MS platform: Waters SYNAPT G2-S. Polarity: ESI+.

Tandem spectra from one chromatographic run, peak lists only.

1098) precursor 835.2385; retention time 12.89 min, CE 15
281.051 100
129.102 93
355.070 90
122.935 74
356.074 69
261.806 67
282.052 63
357.065 59
670.416 56
222.088 53
120.085 50
120.080 49
833.084 49
831.354 45
169.096 45
283.047 44
587.235 44
831.694 44
790.414 43
830.430 43
662.781 43
746.815 43
703.342 43
195.078 42
187.142 42
221.089 41
822.106 41
835.230 41

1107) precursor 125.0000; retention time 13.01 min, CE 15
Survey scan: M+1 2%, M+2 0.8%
118.239 100
125.004 100
124.999 67

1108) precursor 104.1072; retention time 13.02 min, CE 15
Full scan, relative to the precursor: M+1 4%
104.108 100

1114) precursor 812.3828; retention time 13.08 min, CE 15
755.612 100
129.103 95
788.241 71
110.071 70
759.344 66
737.666 64
803.443 61
777.193 57
429.041 57
782.716 55
760.357 55
710.399 54
812.385 54
808.825 54
748.287 46
696.733 45
241.082 43
776.573 42
677.104 41
120.080 38
462.236 38
647.520 38
794.894 38
803.036 37
638.262 36
790.834 36
136.061 36
645.295 35

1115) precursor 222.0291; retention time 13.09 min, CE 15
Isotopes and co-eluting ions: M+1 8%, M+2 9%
206.119 100
121.081 87
121.027 84
153.100 84
124.111 76
205.097 76
123.070 68
207.037 58
163.037 55
195.102 53
129.068 49
162.005 47
208.135 47
188.795 45
165.052 42
207.146 39
194.129 37

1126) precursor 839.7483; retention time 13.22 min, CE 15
129.103 100
834.413 72
825.817 54
120.081 52
792.542 52
809.950 47
115.085 44
823.053 44
782.913 41
668.352 40
806.879 40
110.069 38
834.719 37
501.091 37
444.140 37
777.014 37
834.036 36
623.714 35
832.076 35
697.060 35
795.704 35
671.383 34
739.244 33
837.388 33
804.172 33
769.129 32
823.385 32
800.814 31

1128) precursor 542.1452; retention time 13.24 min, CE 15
542.141 100
321.058 27
422.102 11
426.178 9
187.109 5
139.035 5
140.085 5
136.064 5
239.143 5
489.177 5
480.186 4
152.056 4
322.061 4
456.230 4
421.086 4
528.634 4
267.981 4
184.075 3
330.083 3
227.137 3
303.180 3
469.254 3
483.112 3
426.166 3
231.043 3
202.128 3
251.121 3
508.886 3

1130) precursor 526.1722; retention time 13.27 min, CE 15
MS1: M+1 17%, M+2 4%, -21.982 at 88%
305.083 100
526.173 41
406.129 10
306.085 9
143.032 6
467.134 6
365.103 5
347.094 5

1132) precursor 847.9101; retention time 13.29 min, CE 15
129.102 100
785.372 64
842.524 58
841.380 56
839.633 53
120.080 49
752.985 48
839.898 48
110.073 43
843.398 43
842.177 41
777.530 40
130.050 40
804.982 39
798.850 37
828.651 34
589.293 33
766.171 32
793.730 32
781.828 31
582.249 30
671.343 30
759.253 29
845.256 29
750.344 29
841.177 28
802.794 28
201.108 28

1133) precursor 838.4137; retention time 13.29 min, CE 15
838.408 100
701.613 69
129.105 67
129.100 67
760.099 67
764.734 59
743.107 56
120.080 55
780.407 54
814.420 53
478.390 51
268.092 51
833.652 50
817.191 49
110.071 48
789.409 46
834.453 46
197.131 46
776.389 43
197.057 42
789.917 41
833.733 40
493.275 39
832.870 38
830.365 37
817.406 37
782.399 37
827.738 35

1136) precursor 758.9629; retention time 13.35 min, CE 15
281.051 100
341.016 41
147.066 28
282.050 24
355.074 19
342.017 19
149.045 17
326.965 14
129.103 14
415.034 14
121.876 13
110.072 13
227.067 12
221.084 11
283.046 10
416.035 10
643.069 9
282.057 9
753.905 9
207.033 9
361.202 8
343.015 8
168.952 8
171.077 8
551.014 8
208.034 8
123.034 8
206.071 7

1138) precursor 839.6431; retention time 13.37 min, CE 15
110.071 100
129.102 91
805.311 84
793.062 73
136.077 60
778.979 60
835.388 59
775.557 55
778.679 53
203.847 53
754.953 51
830.197 51
809.295 48
827.772 48
831.057 47
815.676 46
834.484 45
828.579 45
801.671 41
733.535 41
169.134 40
800.775 40
256.093 39
567.563 39
155.080 39
743.390 39
763.924 39
793.105 38

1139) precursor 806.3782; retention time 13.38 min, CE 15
300.784 100
129.103 90
790.092 77
110.070 74
728.821 61
804.227 60
136.061 59
678.964 49
799.238 45
292.316 43
463.745 43
130.052 40
155.091 40
610.300 40
788.892 36
788.725 35
226.118 35
225.098 34
721.185 34
777.053 33
257.059 32
775.615 32
428.036 32
579.291 31
745.414 31
608.322 31
599.514 31
169.098 31

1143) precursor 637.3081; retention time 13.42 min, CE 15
129.102 100
637.310 98
344.126 17
136.060 16
185.093 15
631.647 14
171.079 13
209.091 13
624.338 12
631.633 11
151.088 10
226.124 10
610.661 9
213.088 9
199.107 9
631.293 9
240.139 9
240.130 8
585.266 8
373.182 8
631.982 8
130.069 8
585.242 8
570.482 7
208.145 7
544.196 7
219.075 7
613.298 7

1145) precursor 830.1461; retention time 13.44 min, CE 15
355.070 100
281.051 83
221.084 67
718.354 45
129.104 39
793.989 38
341.018 38
825.725 32
400.982 29
821.370 27
120.081 26
341.011 26
110.074 26
266.996 25
415.035 25
207.033 25
820.925 24
797.593 24
110.070 23
757.322 22
493.776 22
267.001 22
811.103 21
822.425 21
356.066 20
791.621 19
784.177 19
826.820 19

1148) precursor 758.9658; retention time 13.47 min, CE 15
281.051 100
341.017 65
129.102 51
282.053 41
221.084 36
147.067 32
415.034 23
207.033 23
355.068 22
326.965 21
110.072 20
133.935 19
751.171 18
429.091 15
752.135 14
342.014 14
416.034 13
227.063 12
746.130 12
122.932 12
283.046 12
757.432 11
326.973 11
454.243 11
240.137 10
363.665 10
324.985 10
312.165 9

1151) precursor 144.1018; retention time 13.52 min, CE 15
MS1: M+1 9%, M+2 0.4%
128.062 100

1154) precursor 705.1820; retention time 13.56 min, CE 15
705.184 100
586.293 3
152.061 2
110.070 1
645.155 1
129.101 1
155.882 1
699.799 1
284.318 1
206.759 1
274.127 1
343.164 1
685.055 1
102.868 1
388.092 1
334.932 1
162.055 1
132.920 1
700.833 1
377.332 1
682.448 1
115.904 1
136.076 1
520.489 1
645.171 1
204.108 1
324.823 1
184.139 1

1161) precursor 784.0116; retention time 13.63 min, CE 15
129.102 100
110.072 87
770.174 40
130.050 38
782.047 29
127.051 24
769.976 22
169.132 20
215.138 20
209.141 20
136.064 19
779.537 18
235.123 17
703.343 16
689.318 16
763.113 16
197.125 15
201.125 15
740.186 15
141.101 14
235.115 14
699.371 14
238.084 14
735.122 13
231.120 13
754.095 13
698.868 13
568.189 13

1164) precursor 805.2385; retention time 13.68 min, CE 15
110.071 100
129.102 63
796.404 27
803.178 24
207.123 20
669.414 18
780.754 18
787.583 17
173.126 17
772.376 16
759.375 16
741.630 16
788.635 16
235.118 16
805.232 15
218.114 15
530.930 14
181.062 14
130.049 14
797.162 14
791.474 14
752.952 13
791.521 13
792.943 13
799.069 13
758.993 13
180.117 13
684.413 13

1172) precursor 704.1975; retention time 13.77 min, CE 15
704.198 100
645.161 5
110.071 1
646.171 1
646.157 1
129.101 1

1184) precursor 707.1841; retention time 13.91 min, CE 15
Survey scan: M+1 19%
707.184 100
671.844 1
119.945 1
695.847 1

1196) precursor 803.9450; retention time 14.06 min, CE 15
110.071 100
719.190 94
797.775 82
129.103 56
770.360 50
494.432 46
751.656 46
799.999 44
108.944 40
640.157 38
277.849 38
120.921 35
760.394 35
802.425 35
124.971 34
200.923 33
144.992 32
182.128 32
667.218 32
103.869 32
112.032 31
101.899 31
132.986 31
700.070 31
794.775 31
134.916 30
238.790 30
549.292 30

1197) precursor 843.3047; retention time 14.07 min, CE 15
110.071 100
829.496 53
784.491 46
129.103 44
785.538 40
798.053 37
743.524 36
832.579 35
821.129 35
821.445 35
839.660 34
831.962 34
790.092 33
761.153 32
235.116 32
187.145 32
838.297 32
620.360 31
734.375 30
833.841 30
689.156 29
173.093 29
831.779 29
833.152 27
750.309 25
566.335 25
679.306 24
812.706 24

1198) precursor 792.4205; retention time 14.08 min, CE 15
110.072 100
129.104 67
721.995 39
763.731 30
765.059 29
346.173 29
421.090 28
130.051 27
729.533 27
711.053 25
176.066 24
776.026 22
208.110 22
768.871 22
167.083 21
773.902 20
550.126 19
742.375 19
785.633 19
712.861 19
771.203 19
774.037 18
231.040 18
768.693 18
207.111 18
563.297 17
718.397 17
131.053 17

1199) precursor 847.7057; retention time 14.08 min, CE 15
129.102 100
840.888 77
130.050 73
110.072 69
835.091 52
235.124 51
800.144 47
714.354 47
756.212 45
120.081 44
143.118 41
845.119 41
845.558 39
816.272 39
840.422 38
840.936 37
838.302 35
812.925 35
794.369 35
147.079 34
136.075 34
783.835 32
844.439 32
755.119 32
705.304 32
772.740 31
538.753 31
840.703 30

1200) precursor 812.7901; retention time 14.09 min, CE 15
129.103 100
110.072 89
130.049 52
717.166 49
750.382 46
800.416 46
808.523 43
129.064 40
755.665 40
782.227 39
662.352 39
209.092 37
580.037 37
227.113 36
807.620 36
747.757 36
771.767 36
696.884 36
235.119 36
698.597 35
709.240 35
807.070 34
662.872 34
660.346 34
765.109 34
785.039 34
110.068 33
784.255 33

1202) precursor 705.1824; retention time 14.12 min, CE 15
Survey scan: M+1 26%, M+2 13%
705.183 100
704.206 2
704.188 1

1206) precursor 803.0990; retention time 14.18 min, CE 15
129.104 100
110.072 62
760.901 44
130.050 40
136.077 35
801.403 31
777.706 28
798.069 27
787.610 25
794.396 25
797.373 24
732.197 23
801.254 22
682.242 22
788.877 22
762.291 21
571.057 21
801.138 19
739.316 19
681.336 19
750.209 18
758.870 18
761.612 18
786.009 17
715.229 17
790.505 17
101.073 17
656.681 16

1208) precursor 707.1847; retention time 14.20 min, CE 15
707.185 100
129.101 3
110.073 3
405.212 3
130.166 2
131.981 2
195.796 2
189.105 2
683.758 2
634.843 2
562.474 2
127.835 2
285.343 2
167.119 2
549.292 2
371.264 2
187.998 2
185.977 2
146.135 2
169.088 1
137.087 1
102.105 1
163.024 1
499.694 1
109.013 1
200.845 1
671.806 1
135.164 1

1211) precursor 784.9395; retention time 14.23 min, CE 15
110.071 100
774.137 81
735.728 75
130.050 74
129.104 71
120.082 71
777.812 64
155.082 62
777.893 62
130.070 59
682.105 58
656.045 54
580.294 54
780.904 53
779.522 53
184.073 52
157.099 51
174.061 51
169.131 46
632.803 46
698.899 46
638.619 45
771.595 45
773.981 45
348.070 44
646.444 43
749.113 41
551.769 40

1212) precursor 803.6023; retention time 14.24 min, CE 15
110.071 100
777.505 56
750.256 50
712.765 45
755.380 39
129.105 35
136.079 35
129.101 35
120.082 33
704.736 32
785.289 27
795.141 27
754.416 27
762.331 26
694.048 26
746.473 24
706.698 23
794.259 23
782.415 23
774.544 22
626.703 21
525.281 20
664.723 20
240.096 19
793.405 19
752.855 19
707.699 19
251.056 18

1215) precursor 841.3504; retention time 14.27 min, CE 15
110.071 100
129.103 85
726.643 65
824.533 62
836.513 54
810.685 53
772.702 51
730.127 50
835.612 50
196.164 49
792.424 47
120.081 46
690.214 46
834.839 44
836.588 44
816.089 44
417.212 43
130.049 41
708.630 40
784.126 40
832.387 39
101.071 39
828.163 39
835.552 39
670.310 38
699.336 37
671.136 37
820.391 37

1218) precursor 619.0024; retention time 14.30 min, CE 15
619.003 100
613.661 17
527.898 12
112.086 11
133.062 11
129.100 10
469.801 10
507.778 10
195.077 10
570.310 10
531.281 10
581.670 9
613.681 9
379.756 9
581.322 9
344.144 9
521.773 9
468.289 8
140.073 8
186.123 8
242.079 8
569.977 8
101.070 8
492.829 8
435.783 8
302.003 8
581.151 8
397.220 8

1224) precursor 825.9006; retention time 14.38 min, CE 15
110.072 100
129.103 100
120.082 74
819.367 72
780.993 62
803.233 58
753.199 56
136.076 53
453.745 46
816.119 45
129.067 43
760.376 42
812.021 42
797.114 42
738.741 40
780.584 38
823.434 36
804.623 34
788.211 33
794.435 32
442.214 32
101.071 31
209.058 31
800.200 30
620.844 30
647.810 29
774.289 28
813.657 28

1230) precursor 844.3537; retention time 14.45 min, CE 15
136.076 100
842.659 87
110.071 78
129.101 59
791.414 52
129.105 51
748.934 49
841.211 47
777.212 45
187.144 45
824.760 43
772.829 41
786.396 41
792.233 41
811.832 41
810.281 39
815.142 37
738.753 36
839.427 36
745.827 36
768.873 36
810.558 36
737.221 35
841.811 35
607.085 34
746.054 34
825.545 34
805.438 34

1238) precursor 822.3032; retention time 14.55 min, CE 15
129.103 100
136.076 82
800.401 77
820.419 73
176.859 67
158.917 64
120.081 53
778.226 50
697.365 50
118.973 50
187.144 48
798.004 48
759.869 46
804.671 44
719.538 43
763.880 41
786.396 41
126.957 39
142.060 39
202.260 37
664.798 35
186.088 35
209.093 35
789.445 35
126.068 35
145.171 34
226.156 33
167.998 32

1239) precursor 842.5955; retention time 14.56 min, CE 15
129.102 100
110.071 81
834.750 60
765.732 59
762.765 59
840.107 51
798.384 50
136.074 50
120.080 49
839.395 48
775.426 47
814.054 46
781.184 46
828.476 45
809.200 44
798.689 43
837.932 41
828.117 40
810.380 39
797.361 39
730.356 38
735.661 38
526.964 38
130.049 36
831.747 36
623.432 35
825.402 34
111.032 34

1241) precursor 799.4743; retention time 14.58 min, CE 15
110.072 100
129.102 87
789.973 41
716.639 36
155.082 36
784.938 33
720.940 30
726.708 28
619.638 26
120.080 25
786.578 25
751.378 24
763.964 24
130.048 24
136.077 24
769.814 23
162.092 22
781.054 21
368.697 21
480.712 21
723.959 20
129.067 20
646.203 20
749.388 20
783.304 20
783.424 20
789.887 20
656.709 19

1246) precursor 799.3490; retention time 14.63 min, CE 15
768.364 100
110.071 88
129.103 69
136.074 50
796.412 50
696.359 50
129.098 49
790.692 49
763.502 48
226.118 46
781.231 45
197.132 44
766.333 42
186.088 38
639.853 38
721.081 38
736.616 38
120.082 38
141.104 35
665.001 34
785.925 34
797.391 34
786.991 33
115.087 33
772.869 32
734.952 32
662.333 32
716.032 31

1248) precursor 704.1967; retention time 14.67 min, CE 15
704.189 100
704.204 38
129.103 21
226.082 14
483.110 14
157.095 14
453.204 13
110.074 12
229.131 11
646.855 11
625.003 11
598.763 10
153.065 10
681.628 10
181.096 9
660.337 9
115.087 9
593.254 9
136.075 9
645.170 9
169.058 9
127.089 9
379.209 9
584.154 8
130.049 8
172.073 8
621.311 8
694.573 8

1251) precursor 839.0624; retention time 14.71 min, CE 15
110.071 100
146.194 83
827.907 79
136.076 74
828.658 71
829.952 63
129.101 55
129.105 48
817.407 48
743.373 45
130.049 43
785.911 43
765.551 42
826.775 41
836.599 40
120.081 39
787.391 39
788.407 39
832.900 39
692.338 38
720.620 38
101.071 37
801.650 37
733.229 35
805.019 35
815.948 35
595.300 33
821.179 33

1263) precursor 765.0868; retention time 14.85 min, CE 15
765.086 100
129.104 23
110.070 15
136.074 9
692.369 8
748.181 8
612.380 7
120.081 6
739.074 6
726.374 6
709.710 5
744.199 5
630.048 5
656.193 5
756.398 5
592.820 5
762.409 4
749.256 4
689.202 4
706.492 4
183.122 4
578.453 4
186.120 4
704.833 4
183.150 4
288.063 4
746.292 4
758.490 4

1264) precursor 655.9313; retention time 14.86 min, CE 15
120.082 100
507.965 93
618.018 88
129.100 80
638.216 73
611.003 63
650.654 58
483.102 56
612.393 55
605.676 52
269.124 51
112.089 49
615.995 49
239.145 47
136.077 46
380.975 46
521.783 46
612.377 45
315.170 44
535.760 43
511.324 43
412.134 42
615.353 41
226.123 41
530.277 40
608.507 40
505.247 39
643.939 39

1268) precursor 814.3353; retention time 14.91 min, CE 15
809.655 100
226.949 96
120.081 87
807.881 83
110.070 77
787.100 76
112.132 72
194.030 70
343.712 69
807.831 64
234.160 64
806.090 64
117.911 57
805.541 57
227.772 56
496.865 54
794.586 54
807.929 51
134.094 49
120.922 48
621.187 47
789.266 46
136.998 45
127.019 45
109.930 44
803.605 43
777.607 43
734.765 43

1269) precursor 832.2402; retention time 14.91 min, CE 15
281.050 100
355.066 72
221.084 58
341.017 44
266.998 37
147.065 31
356.071 30
797.324 21
741.889 20
282.053 19
775.134 19
149.047 18
827.258 17
818.045 16
805.595 16
355.077 15
129.103 15
823.746 15
828.386 14
415.032 13
400.982 13
655.351 13
743.984 12
822.589 12
357.066 12
268.992 12
761.549 11
822.278 11

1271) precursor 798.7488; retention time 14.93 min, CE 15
136.077 100
129.101 91
793.924 91
256.143 87
794.876 83
794.648 73
759.196 72
658.347 70
722.968 67
753.892 64
734.525 64
757.774 61
708.180 60
793.419 60
787.429 59
747.586 59
777.424 58
780.313 56
788.638 56
764.140 54
732.383 53
589.350 52
155.085 51
797.196 49
796.627 48
734.387 45
798.746 44
115.088 43

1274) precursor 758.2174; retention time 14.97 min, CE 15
281.050 100
221.084 42
341.018 41
282.049 36
207.033 33
147.066 29
429.086 22
342.018 21
326.966 20
355.069 20
283.047 15
503.106 14
415.033 13
416.040 12
758.220 12
343.016 11
136.074 11
266.998 10
745.248 8
148.068 8
120.079 8
504.110 8
214.831 7
327.965 7
748.956 7
233.204 7
299.062 7
112.037 6

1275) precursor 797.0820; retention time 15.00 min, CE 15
776.229 100
110.072 80
136.076 80
120.082 76
129.101 66
784.728 59
780.082 53
744.806 51
794.876 51
646.721 46
596.007 44
726.855 44
793.645 44
558.509 43
358.177 41
616.967 41
721.954 39
780.026 39
791.590 39
194.103 37
682.360 37
716.849 37
602.496 36
753.633 36
745.415 35
765.252 35
599.977 35
666.698 35

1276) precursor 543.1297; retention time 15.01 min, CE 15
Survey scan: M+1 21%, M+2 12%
543.128 100
281.180 21
205.135 18
368.030 18
127.053 17
382.881 17
411.891 17
528.252 16
278.074 15
390.727 14
305.133 13
262.107 13
204.108 13
492.242 13
435.237 13
292.139 12
457.230 12
119.087 12
438.227 11
458.201 11
389.163 11
110.072 10
313.164 10
129.068 10
462.530 10
255.147 10
448.150 10
485.345 10

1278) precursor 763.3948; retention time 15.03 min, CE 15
761.601 100
129.103 100
711.517 99
120.082 97
110.071 89
706.783 81
703.344 77
136.074 75
556.311 65
181.095 64
755.877 64
169.098 62
662.866 61
283.049 61
743.771 59
682.101 58
318.184 58
175.119 56
755.545 55
477.905 52
755.503 52
738.904 52
763.394 51
223.082 50
564.215 50
598.626 50
633.185 50
568.320 50
